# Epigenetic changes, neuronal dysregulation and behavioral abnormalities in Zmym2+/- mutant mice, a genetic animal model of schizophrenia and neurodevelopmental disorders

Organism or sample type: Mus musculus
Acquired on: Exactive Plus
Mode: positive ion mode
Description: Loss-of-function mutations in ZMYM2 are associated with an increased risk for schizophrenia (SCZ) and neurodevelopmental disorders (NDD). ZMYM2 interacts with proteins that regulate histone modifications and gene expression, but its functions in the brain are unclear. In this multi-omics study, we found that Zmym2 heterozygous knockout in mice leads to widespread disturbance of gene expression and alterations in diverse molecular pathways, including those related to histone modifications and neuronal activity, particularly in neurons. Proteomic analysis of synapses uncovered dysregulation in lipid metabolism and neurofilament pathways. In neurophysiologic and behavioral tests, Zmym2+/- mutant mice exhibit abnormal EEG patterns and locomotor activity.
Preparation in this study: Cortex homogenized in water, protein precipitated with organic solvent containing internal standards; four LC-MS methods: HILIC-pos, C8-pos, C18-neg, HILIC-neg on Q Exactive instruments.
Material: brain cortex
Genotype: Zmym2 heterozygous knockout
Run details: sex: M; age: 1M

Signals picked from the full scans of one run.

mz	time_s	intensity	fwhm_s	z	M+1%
732.556	550	4.8e5	4	1	51
918.564	550	4.7e5	3	1	47
816.546	550	4.3e5	5	1	49
648.556	550	4.2e5	4	-	-
819.573	550	2.5e5	3	-	-
716.604	550	2.2e5	4	1	65
894.560	550	2.0e5	2	-	-
353.267	550	1.8e5	4	-	-
822.554	550	1.7e5	1	-	-
624.557	550	1.4e5	2	-	-
302.269	550	1.3e5	3	-	-
532.441	550	9.4e4	3	-	-
411.384	550	8.8e4	3	-	-
526.411	550	8.1e4	2	-	-
865.578	550	1.9e5	3	-	-
824.556	550	1.7e5	2	-	-
383.316	550	1.3e5	4	-	-
439.379	550	1.2e5	3	-	-
397.332	550	1.1e5	3	-	-
584.525	550	1.1e5	2	-	-
458.348	550	9.6e4	1	-	-
351.290	550	9.4e4	3	-	-
327.009	550	7.7e4	2	-	-
251.047	550	7.1e4	4	-	-
237.075	550	4.2e5	6	-	-
640.498	550	3.6e5	4	-	-
756.553	550	2.8e5	4	-	-
798.543	550	2.7e5	3	-	-
900.571	550	2.1e5	3	1	61
597.613	550	1.7e5	3	-	-
385.332	550	1.3e5	3	-	-
413.363	550	1.2e5	3	-	-
881.562	550	1.2e5	2	-	-
425.215	550	1.1e5	3	-	-
348.311	550	1.1e5	3	-	-
821.083	550	1.0e5	2	-	-
383.352	550	1.0e5	4	-	-
612.484	550	9.5e4	3	-	-
355.321	550	9.4e4	3	-	-
430.390	550	9.0e4	3	-	-
